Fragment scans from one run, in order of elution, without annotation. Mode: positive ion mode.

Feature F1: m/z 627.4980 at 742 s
# m/z,I
348.2606,0.04
608.4754,0.03
609.4841,0.08
610.4881,0.04
624.4673,0.10
625.4807,0.84
627.4953,1.00

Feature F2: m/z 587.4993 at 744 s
# m/z,I
93.0717,0.06
119.0843,0.12
135.1173,0.23
139.1152,0.06
149.1273,0.08
175.1118,0.08
191.1420,0.06
223.1733,0.06
331.2191,0.06
375.2618,0.06
491.4153,0.07
523.4874,0.09
541.4825,0.09
569.4960,0.10
571.4847,0.06
584.4728,0.40
585.4898,0.49
587.5027,1.00

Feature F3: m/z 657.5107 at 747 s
# m/z,I
109.0956,0.02
148.0020,0.02
209.1508,0.02
213.1314,0.02
227.1394,0.02
237.1827,0.02
265.2574,0.03
275.1910,0.02
275.2368,0.03
279.1139,0.02
301.2003,0.02
401.3196,0.03
445.3509,0.03
445.3798,0.03
654.5176,0.11
654.9427,0.02
655.4933,0.28
657.5042,1.00

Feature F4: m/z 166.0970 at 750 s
# m/z,I
81.0422,0.09
107.0476,0.18
120.0808,0.27
121.0852,0.08
124.0683,0.08
124.0854,0.60
125.0708,0.24
126.0386,0.05
127.0936,0.09
139.1262,0.09
148.0882,0.19
150.0694,0.29
151.0072,0.08
166.0945,1.00

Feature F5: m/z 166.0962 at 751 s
# m/z,I
120.0811,0.07
124.0843,0.30
131.0480,0.07
166.0952,1.00

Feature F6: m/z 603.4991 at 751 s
# m/z,I
101.0719,0.07
273.2172,0.07
279.2321,0.12
324.2015,0.18
429.3823,0.10
487.3813,0.07
489.3893,0.17
557.4971,0.07
583.4340,0.09
585.4819,0.15
587.5015,0.19
589.5026,0.09
599.4850,0.09
600.4702,0.39
601.4003,0.07
601.4787,1.00
601.5417,0.14
603.4949,0.50

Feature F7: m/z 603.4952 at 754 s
# m/z,I
159.1171,0.09
191.1488,0.08
258.1616,0.07
261.1920,0.08
277.2135,0.12
315.2357,0.08
321.2409,0.08
324.2038,0.18
417.3654,0.13
489.3868,0.12
490.3654,0.08
490.3978,0.08
585.4908,0.32
587.5004,0.22
588.5054,0.16
600.4712,0.45
601.4802,1.00
603.4929,0.66

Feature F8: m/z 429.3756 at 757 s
# m/z,I
117.0728,0.09
145.1053,0.10
149.1018,0.11
165.0920,0.36
166.0958,0.15
176.1123,0.11
177.0893,0.18
191.1134,0.09
203.1105,0.07
229.1630,0.07
260.1672,0.07
336.3362,0.12
402.3536,0.08
411.3697,0.07
427.1854,0.08
427.2971,0.21
427.3878,0.12
429.3744,1.00

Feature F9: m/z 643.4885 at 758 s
# m/z,I
111.0788,0.05
177.1686,0.07
184.1719,0.08
208.1094,0.05
212.1261,0.05
238.0785,0.05
305.2526,0.05
333.1992,0.05
388.2523,0.05
606.5209,0.05
627.5135,0.05
640.4543,0.07
640.5387,0.08
641.3577,0.09
641.4122,0.05
641.4797,0.49
641.5411,0.31
643.4866,1.00

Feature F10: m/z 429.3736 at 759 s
# m/z,I
97.1002,0.06
111.1118,0.06
123.0816,0.09
133.1029,0.06
162.0600,0.06
163.1116,0.12
165.0930,0.87
166.0956,0.06
177.0954,0.14
179.1033,0.08
191.1069,0.18
204.1189,0.06
205.1233,0.17
219.1402,0.09
383.3552,0.07
383.8618,0.07
427.2991,0.11
429.3700,1.00

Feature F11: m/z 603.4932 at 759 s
# m/z,I
97.1001,0.08
279.2357,0.19
307.2650,0.12
323.2552,0.14
324.2014,0.11
367.3396,0.08
375.3240,0.10
389.3382,0.13
417.3708,0.13
489.3887,0.12
585.4861,0.36
586.4933,0.14
587.5047,0.12
588.5099,0.11
600.4653,0.52
601.3765,0.10
601.4782,1.00
603.4940,0.96

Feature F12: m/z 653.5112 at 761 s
# m/z,I
101.0697,0.10
116.0418,0.09
127.1100,0.09
195.1025,0.09
221.2319,0.08
346.2480,0.09
349.2594,0.08
356.2713,0.13
365.7490,0.08
543.4778,0.11
593.4960,0.08
607.4827,0.15
616.0475,0.11
635.5047,0.11
650.4764,0.30
651.4233,0.13
651.4981,0.87
653.5118,1.00

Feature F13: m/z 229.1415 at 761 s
# m/z,I
100.0857,0.15
132.1048,0.14
177.9563,0.09
213.1101,0.06
229.1391,1.00

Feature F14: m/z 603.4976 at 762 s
# m/z,I
161.1359,0.08
277.2171,0.08
289.2157,0.08
324.1951,0.13
389.3509,0.15
417.3679,0.11
425.3372,0.07
489.3902,0.14
583.4619,0.14
585.4677,0.11
585.4942,0.15
586.4940,0.11
588.5173,0.07
600.4665,0.48
600.7380,0.08
601.4318,0.22
601.4839,1.00
603.4944,0.75

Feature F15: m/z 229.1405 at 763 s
# m/z,I
200.9661,0.13
229.1419,1.00

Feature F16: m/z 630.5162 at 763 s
# m/z,I
609.4911,0.11
611.5062,0.08
612.5084,0.05
627.4918,1.00
628.4308,0.04
628.4991,0.37
630.5131,0.11

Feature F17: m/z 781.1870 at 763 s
# m/z,I
124.9992,0.04
184.0744,0.80
185.0765,0.04
287.0120,0.04
299.0645,0.07
355.0761,0.06
357.0624,0.05
371.1006,0.07
372.0996,0.03
726.5095,0.05
777.5854,0.04
778.2292,0.04
778.5670,0.07
779.5209,0.07
779.5679,0.07
779.6076,0.06
779.6604,0.03
781.1869,1.00

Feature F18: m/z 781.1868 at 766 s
# m/z,I
184.0738,0.20
223.0637,0.02
225.0466,0.02
297.0828,0.03
299.0633,0.04
300.0665,0.02
355.0728,0.04
356.0702,0.04
357.0704,0.02
359.0323,0.02
371.1029,0.05
372.1016,0.03
373.1000,0.05
446.1182,0.05
447.1243,0.02
503.1094,0.02
779.5844,0.02
781.1878,1.00

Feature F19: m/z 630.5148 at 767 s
# m/z,I
609.4880,0.06
611.5037,0.08
627.4938,1.00
628.4393,0.06
628.4991,0.52
630.5151,0.24

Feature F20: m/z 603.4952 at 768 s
# m/z,I
107.0877,0.11
191.1633,0.06
277.2217,0.12
291.2304,0.09
317.2492,0.09
324.2029,0.06
331.2668,0.07
404.3629,0.07
571.5348,0.06
584.4797,0.08
585.4827,0.16
586.4993,0.10
587.4982,0.29
589.5239,0.14
600.4644,0.30
600.5320,0.06
601.4796,0.81
603.5028,1.00

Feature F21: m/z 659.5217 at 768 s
# m/z,I
217.1445,0.05
359.2364,0.04
559.4341,0.04
571.4678,0.04
656.5378,0.09
657.5058,0.91
659.5239,1.00

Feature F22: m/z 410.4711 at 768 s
# m/z,I
81.9253,0.12
95.0869,0.08
98.9195,0.08
121.1021,0.07
142.0847,0.12
151.1473,0.10
168.0655,0.07
215.1792,0.05
280.9843,0.08
349.2333,0.05
366.2029,0.05
374.2668,0.07
380.3504,0.10
410.4728,1.00

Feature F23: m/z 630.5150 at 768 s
# m/z,I
609.4886,0.06
611.4963,0.07
627.4374,0.15
627.4933,1.00
628.5009,0.41
630.5140,0.20

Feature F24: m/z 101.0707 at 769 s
# m/z,I
100.0782,0.04
101.0218,0.10
101.0706,1.00

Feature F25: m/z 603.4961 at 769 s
# m/z,I
119.0841,0.09
127.1143,0.11
211.1452,0.14
215.1793,0.10
235.2553,0.12
373.3243,0.09
395.0270,0.11
417.3706,0.09
419.9259,0.11
555.4308,0.09
557.4647,0.10
585.4927,0.16
587.4981,0.19
588.5059,0.11
600.4208,0.13
600.4621,0.43
601.4792,1.00
603.4921,0.88

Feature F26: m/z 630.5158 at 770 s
# m/z,I
611.4978,0.06
612.4974,0.05
627.4937,1.00
628.4998,0.37
630.5166,0.29

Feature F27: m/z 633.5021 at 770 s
# m/z,I
123.1183,0.06
134.0689,0.07
179.1242,0.05
305.2594,0.05
323.2614,0.05
409.9392,0.06
421.3615,0.07
493.3907,0.07
525.4581,0.12
541.4603,0.06
543.4822,0.12
545.4955,0.07
612.5057,0.19
617.5343,0.06
629.5021,0.08
630.5165,0.94
631.5095,0.35
633.5054,1.00

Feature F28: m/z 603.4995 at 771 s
# m/z,I
123.1181,0.06
135.0833,0.06
189.1600,0.06
222.2275,0.06
253.2074,0.08
267.1397,0.08
279.2309,0.08
401.3397,0.09
503.4052,0.06
561.4869,0.06
585.4884,0.20
587.4910,0.08
599.4665,0.08
600.3306,0.06
600.4649,0.37
601.4189,0.22
601.4799,0.76
603.4940,1.00

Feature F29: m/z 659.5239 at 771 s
# m/z,I
207.7894,0.03
447.3761,0.03
565.4689,0.03
641.4453,0.03
641.5015,0.03
655.5283,0.04
656.5178,0.19
657.4292,0.06
657.5076,0.61
659.5201,1.00

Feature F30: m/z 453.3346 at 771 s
# m/z,I
187.0378,0.65
189.0553,0.04
205.0415,0.08
212.1029,0.03
228.0674,0.04
433.3596,0.04
437.3980,0.03
450.3545,0.04
450.4149,0.05
451.1819,0.04
453.3304,1.00

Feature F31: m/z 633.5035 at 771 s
# m/z,I
133.0660,0.03
137.1028,0.04
161.1356,0.04
223.1741,0.03
235.1332,0.06
327.2355,0.03
421.3659,0.05
493.3856,0.05
538.4868,0.04
543.4789,0.07
571.5009,0.03
612.5079,0.08
613.5085,0.05
630.5115,0.65
631.3666,0.04
631.4363,0.08
631.4950,0.27
633.5040,1.00

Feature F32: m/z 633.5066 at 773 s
# m/z,I
163.1480,0.07
235.1242,0.04
307.2593,0.04
331.2591,0.04
421.3747,0.07
493.4139,0.04
526.4768,0.03
527.4826,0.04
543.4871,0.05
583.9772,0.03
611.4911,0.04
612.5049,0.08
613.5071,0.05
629.5135,0.04
630.5137,0.77
630.7816,0.04
631.4995,0.27
633.5060,1.00

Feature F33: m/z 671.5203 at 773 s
# m/z,I
80.9488,0.04
108.0867,0.04
205.1148,0.03
253.1500,0.03
263.1634,0.09
279.2276,0.03
319.1935,0.03
361.2339,0.04
565.8974,0.04
601.4444,0.05
613.1072,0.04
651.9501,0.05
668.0098,0.05
668.4362,0.10
668.4935,0.08
669.4229,0.05
669.5127,0.24
671.5197,1.00

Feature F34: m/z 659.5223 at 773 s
# m/z,I
118.0865,0.02
235.1302,0.08
279.2233,0.02
307.2666,0.03
313.2661,0.02
325.2968,0.02
447.3847,0.05
473.4947,0.02
487.4208,0.04
494.2066,0.03
518.3911,0.03
650.6166,0.03
656.2022,0.03
656.4410,0.03
656.4879,0.05
656.5402,0.08
657.5056,0.36
659.5196,1.00

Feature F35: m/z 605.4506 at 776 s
# m/z,I
101.0699,0.10
163.1153,0.07
174.0632,0.06
246.1946,0.06
267.1366,0.12
272.8992,0.07
324.2012,0.07
418.3827,0.09
492.5731,0.07
543.4794,0.08
573.4767,0.09
585.4884,0.09
589.5098,0.14
602.4915,0.32
602.5403,0.06
603.4316,0.17
603.4997,0.54
605.4542,1.00

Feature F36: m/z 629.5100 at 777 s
# m/z,I
609.4763,0.05
611.4955,0.08
612.5002,0.05
626.4780,0.23
627.4924,0.80
629.5103,1.00

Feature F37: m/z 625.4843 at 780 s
# m/z,I
167.0642,0.02
175.1448,0.02
227.1590,0.02
235.1335,0.02
263.1571,0.02
305.2559,0.02
346.2452,0.04
391.3555,0.02
402.7328,0.02
570.3639,0.02
609.4791,0.02
610.4979,0.02
611.5028,0.05
622.4324,0.02
622.6704,0.05
622.9160,0.04
623.4749,0.06
625.4839,1.00

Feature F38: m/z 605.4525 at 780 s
# m/z,I
95.0835,0.07
135.1178,0.08
241.1251,0.08
267.1305,0.09
268.1889,0.07
276.2138,0.06
279.2292,0.10
324.2014,0.18
326.2132,0.07
571.5048,0.08
585.4897,0.10
587.4648,0.08
590.5386,0.07
602.4818,0.17
603.3600,0.07
603.4372,0.34
603.4966,0.35
605.4528,1.00

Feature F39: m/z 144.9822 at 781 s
# m/z,I
85.0382,0.09
121.9673,1.00
123.9665,0.37
126.9673,0.04
133.9573,0.06
144.9815,0.96

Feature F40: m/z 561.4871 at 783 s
# m/z,I
81.0686,0.04
111.0840,0.05
149.1339,0.04
263.2353,0.09
279.2274,0.07
363.3255,0.07
391.3536,0.05
391.3932,0.04
405.3762,0.05
419.3851,0.05
437.2831,0.05
543.4811,0.11
558.4520,0.12
558.4785,0.11
559.1333,0.07
559.3666,0.09
559.4720,0.42
561.4829,1.00

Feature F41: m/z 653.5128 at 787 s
# m/z,I
112.0626,0.06
157.1263,0.05
303.2030,0.05
321.2895,0.08
342.2174,0.06
348.2613,0.06
357.2780,0.07
388.2895,0.07
399.2334,0.05
637.5120,0.06
638.4273,0.06
638.5164,0.06
650.4710,0.05
650.5295,0.06
650.5790,0.06
651.3896,0.05
651.4930,0.58
653.5101,1.00

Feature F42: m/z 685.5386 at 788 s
# m/z,I
151.1470,0.05
214.1484,0.05
264.1722,0.04
329.2832,0.04
376.2597,0.05
377.3031,0.04
537.8776,0.04
588.5170,0.04
616.5815,0.06
682.5072,0.16
683.4315,0.05
683.5204,1.00
685.5397,0.70

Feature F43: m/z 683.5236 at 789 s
# m/z,I
79.0551,0.04
87.0548,0.04
101.0730,0.07
162.0863,0.04
169.0490,0.06
263.2428,0.07
289.2607,0.04
321.1988,0.06
355.0670,0.05
383.3331,0.04
543.3425,0.05
555.3889,0.05
561.6777,0.05
627.4576,0.06
628.5065,0.05
680.5316,0.17
681.5074,0.27
683.5255,1.00

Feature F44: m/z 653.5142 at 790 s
# m/z,I
93.0535,0.04
203.1413,0.05
221.1363,0.05
246.1648,0.05
248.1780,0.04
289.1819,0.04
299.2115,0.05
302.3712,0.04
333.3333,0.04
334.3056,0.04
344.2364,0.05
346.2485,0.05
442.4544,0.04
589.4887,0.05
635.5032,0.06
650.4821,0.05
651.4912,0.30
653.5123,1.00

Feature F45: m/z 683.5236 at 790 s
# m/z,I
117.0908,0.06
169.0531,0.02
196.0879,0.02
233.0099,0.03
250.1839,0.04
263.1635,0.03
279.2256,0.03
376.2564,0.04
387.2555,0.03
443.3417,0.02
457.1477,0.03
461.3554,0.02
515.4559,0.03
571.5118,0.02
676.8121,0.04
680.5195,0.07
681.5057,0.15
683.5216,1.00

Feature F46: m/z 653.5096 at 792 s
# m/z,I
136.0722,0.04
137.1362,0.09
217.0790,0.04
272.1783,0.04
301.2656,0.05
317.2187,0.05
323.2635,0.04
342.2324,0.06
346.2446,0.05
347.2654,0.04
387.3709,0.04
446.2730,0.05
543.4830,0.04
547.4656,0.05
599.5593,0.05
650.4853,0.08
651.4916,0.32
653.5155,1.00

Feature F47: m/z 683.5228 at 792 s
# m/z,I
81.0725,0.03
167.1446,0.04
169.0492,0.04
173.1350,0.03
201.1655,0.04
233.1931,0.03
235.1612,0.04
319.1832,0.03
375.3192,0.03
422.2388,0.04
459.3806,0.04
573.5330,0.04
629.8206,0.04
664.4434,0.05
680.5088,0.08
680.5469,0.07
681.5023,0.11
683.5220,1.00

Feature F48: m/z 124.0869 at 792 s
# m/z,I
123.0927,0.10
124.0386,0.03
124.0871,1.00
124.1221,0.03

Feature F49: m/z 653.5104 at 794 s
# m/z,I
90.0650,0.04
97.1363,0.04
215.0551,0.04
222.1610,0.03
263.2579,0.04
273.1834,0.04
305.2607,0.04
307.2554,0.03
322.2152,0.04
330.2595,0.04
346.2416,0.05
353.2621,0.03
481.0209,0.04
617.4984,0.05
650.4719,0.09
651.4994,0.30
651.9639,0.07
653.5112,1.00

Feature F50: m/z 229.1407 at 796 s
# m/z,I
86.0946,0.06
174.9958,0.07
182.1229,0.05
184.0870,0.06
186.1030,0.15
188.0725,0.09
189.1113,0.12
190.1162,0.15
229.1382,1.00

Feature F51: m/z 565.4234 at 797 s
# m/z,I
173.0925,0.17
191.1048,0.05
243.1375,0.03
258.1616,0.13
264.2680,0.07
265.2733,0.04
282.2797,0.09
310.3118,0.06
330.2526,0.22
331.2549,0.12
501.4721,0.04
544.5017,0.07
545.5012,0.05
546.4883,0.03
546.5187,0.03
562.4942,0.09
563.4081,0.08
565.4214,1.00

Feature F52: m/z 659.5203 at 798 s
# m/z,I
83.0592,0.06
162.1292,0.08
185.1292,0.06
207.1737,0.05
223.1287,0.09
227.1344,0.06
245.2310,0.07
263.2366,0.06
472.9967,0.06
499.2945,0.11
506.4594,0.06
519.3982,0.06
541.4662,0.05
585.2253,0.07
656.4642,0.08
656.5254,0.33
657.5101,0.58
659.5192,1.00

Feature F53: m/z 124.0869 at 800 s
# m/z,I
123.0929,0.08
123.9657,0.02
124.0407,0.11
124.0870,1.00

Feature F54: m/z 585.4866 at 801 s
# m/z,I
81.0690,0.08
133.1040,0.07
154.0763,0.06
196.1057,0.09
200.1522,0.12
203.1742,0.05
275.1583,0.06
357.3242,0.07
375.3254,0.06
445.3691,0.06
543.4675,0.05
567.4926,0.07
568.5029,0.07
582.4588,0.09
582.5267,0.07
583.4708,0.39
583.5659,0.13
585.4831,1.00

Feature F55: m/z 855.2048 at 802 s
# m/z,I
223.0733,0.03
285.0114,0.05
299.0500,0.04
300.0622,0.04
301.0570,0.04
355.0802,0.03
356.0711,0.03
357.0640,0.03
359.0249,0.03
371.1042,0.06
372.1020,0.07
373.0982,0.06
374.0916,0.04
431.0874,0.03
445.1216,0.05
446.1193,0.05
447.1132,0.03
855.2032,1.00

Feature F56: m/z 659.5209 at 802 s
# m/z,I
145.0985,0.03
179.8677,0.04
200.0861,0.06
229.1900,0.04
250.1593,0.05
266.8083,0.04
308.2644,0.04
311.2292,0.06
381.9715,0.04
441.3658,0.04
519.3704,0.04
567.4635,0.04
638.5161,0.06
639.5224,0.06
656.4562,0.05
656.5325,0.15
657.5100,0.57
659.5198,1.00

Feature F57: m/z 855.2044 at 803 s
# m/z,I
223.0654,0.04
299.0637,0.07
300.0651,0.03
303.0259,0.03
355.0681,0.08
356.0683,0.06
357.0678,0.03
359.0310,0.04
360.0340,0.02
371.0993,0.04
372.1008,0.10
373.0972,0.04
445.1220,0.03
446.1295,0.02
447.1077,0.04
851.2383,0.03
852.2536,0.03
855.2073,1.00

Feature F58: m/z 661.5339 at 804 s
# m/z,I
123.1133,0.05
149.1325,0.06
243.0515,0.04
263.1522,0.06
301.2167,0.04
419.3486,0.04
454.8374,0.04
517.2995,0.05
519.4052,0.07
571.5006,0.05
658.4985,0.18
658.5333,0.15
659.3821,0.05
659.5195,1.00
659.8008,0.05
661.5339,0.76

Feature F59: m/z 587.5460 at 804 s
# m/z,I
95.0815,0.05
119.0843,0.05
123.0524,0.06
157.1202,0.05
187.1494,0.06
197.1359,0.07
201.1622,0.05
258.1602,0.05
265.2149,0.07
341.2868,0.06
527.4673,0.04
545.4897,0.08
570.5245,0.05
571.4998,0.06
573.5139,0.06
584.4862,0.09
585.4827,0.80
587.5437,1.00

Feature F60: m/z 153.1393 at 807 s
# m/z,I
111.0997,0.13
153.1389,1.00

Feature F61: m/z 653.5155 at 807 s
# m/z,I
83.0862,0.02
108.0896,0.03
184.0266,0.02
189.1422,0.03
217.9923,0.02
235.1300,0.03
289.1814,0.02
344.2352,0.04
346.2523,0.04
629.4435,0.06
630.5748,0.02
633.3844,0.02
650.7931,0.02
651.3827,0.03
651.5031,0.40
651.5610,0.03
651.9606,0.03
653.5141,1.00

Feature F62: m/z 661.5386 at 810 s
# m/z,I
76.0401,0.05
189.1722,0.05
275.2307,0.04
324.2021,0.04
399.3444,0.05
523.4583,0.07
547.3763,0.05
605.4286,0.05
622.3856,0.04
652.8199,0.04
658.5408,0.21
659.5193,1.00
659.7672,0.04
659.9758,0.06
661.5393,0.77

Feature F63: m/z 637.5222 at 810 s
# m/z,I
163.1504,0.09
171.1037,0.08
247.2154,0.07
247.8327,0.08
273.1755,0.07
277.7311,0.07
307.2634,0.09
315.3484,0.08
330.2511,0.20
375.3249,0.08
529.4999,0.08
546.5068,0.08
600.5586,0.08
634.5307,0.09
634.7526,0.09
635.1355,0.13
635.5165,0.75
637.5240,1.00

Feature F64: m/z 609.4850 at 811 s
# m/z,I
99.0794,0.03
115.0729,0.03
117.0884,0.05
121.1040,0.05
149.0975,0.04
177.1744,0.03
271.8708,0.03
330.2526,0.26
331.2544,0.03
390.2923,0.03
561.5099,0.04
573.5388,0.05
574.5140,0.03
606.4525,0.08
606.5169,0.03
607.4691,0.46
607.7585,0.03
609.4836,1.00

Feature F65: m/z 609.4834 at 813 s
# m/z,I
135.1153,0.04
137.1068,0.03
139.1159,0.03
166.1263,0.03
273.1718,0.02
273.1955,0.02
330.2476,0.08
331.2513,0.04
390.1636,0.03
403.3560,0.03
447.2942,0.03
501.4026,0.03
590.4564,0.03
590.5125,0.03
606.4421,0.08
607.3965,0.06
607.4666,0.48
609.4817,1.00

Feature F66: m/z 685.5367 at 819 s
# m/z,I
95.0560,0.02
149.0437,0.02
225.0429,0.02
248.1665,0.02
263.1653,0.04
445.3530,0.02
464.2396,0.02
485.4008,0.02
530.3793,0.02
549.5036,0.02
622.5352,0.02
629.4263,0.02
681.9573,0.02
682.4807,0.04
682.5410,0.02
683.3734,0.02
683.5156,0.15
685.5350,1.00

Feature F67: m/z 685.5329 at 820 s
# m/z,I
83.0602,0.03
132.1082,0.03
205.2047,0.02
223.1314,0.02
241.0987,0.02
283.2823,0.02
299.0566,0.02
324.2126,0.04
445.3586,0.04
480.5484,0.02
544.3552,0.02
587.4540,0.03
597.5227,0.02
611.4995,0.02
641.3999,0.03
682.5284,0.02
683.5137,0.11
685.5331,1.00

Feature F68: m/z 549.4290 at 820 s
# m/z,I
200.0444,0.10
241.1565,0.19
241.2575,0.09
242.1622,0.47
247.2374,0.09
260.1794,0.18
291.1656,0.09
329.2436,0.73
330.2505,1.00
331.2561,0.67
332.2609,0.16
493.3637,0.25
494.3667,0.13
511.2748,0.12
546.4882,0.15
547.3835,0.23
547.5095,0.10
549.4218,0.76

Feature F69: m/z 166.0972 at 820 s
# m/z,I
120.0818,0.10
121.0758,0.10
124.0846,0.36
126.0581,0.10
166.0948,1.00

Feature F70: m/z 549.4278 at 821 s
# m/z,I
223.1712,0.07
242.1616,0.35
250.2558,0.06
260.1770,0.17
325.6995,0.07
329.2444,0.75
330.2001,0.07
330.2531,1.00
330.7353,0.09
331.2568,0.43
332.2590,0.21
333.2713,0.08
493.3699,0.16
494.3628,0.10
528.4757,0.09
546.5001,0.12
547.3854,0.18
549.4277,0.44

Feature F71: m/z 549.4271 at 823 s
# m/z,I
117.0925,0.07
133.0992,0.07
242.1601,0.20
243.1637,0.12
260.1683,0.09
329.2444,0.60
330.1607,0.07
330.1883,0.11
330.2560,1.00
331.2562,0.44
332.2585,0.14
375.3671,0.08
379.3244,0.08
493.3672,0.28
511.2858,0.08
528.4854,0.09
546.4974,0.12
549.4268,0.58

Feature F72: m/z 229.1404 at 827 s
# m/z,I
84.0622,0.06
145.9570,0.05
146.9053,0.06
147.0881,0.07
189.1119,0.08
229.1412,1.00

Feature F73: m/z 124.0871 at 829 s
# m/z,I
80.0464,0.02
124.0865,1.00

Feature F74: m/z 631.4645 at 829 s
# m/z,I
166.1278,0.22
267.1315,0.11
279.1629,0.06
324.2057,0.25
325.2085,0.12
447.3321,0.05
613.5327,0.05
627.4926,0.09
628.0703,0.11
628.4086,0.10
628.4543,0.06
628.5000,0.22
628.7549,0.31
629.0928,0.43
629.4394,0.39
629.5101,0.80
629.7656,0.19
631.4693,1.00

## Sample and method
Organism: Mus musculus
Mass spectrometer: maXis
Study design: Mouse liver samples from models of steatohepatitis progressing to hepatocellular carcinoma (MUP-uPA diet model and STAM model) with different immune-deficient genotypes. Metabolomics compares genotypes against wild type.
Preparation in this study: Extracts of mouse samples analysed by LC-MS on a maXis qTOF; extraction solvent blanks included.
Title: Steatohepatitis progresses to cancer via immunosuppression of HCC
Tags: HCC, NAFLD, NASH
Accession: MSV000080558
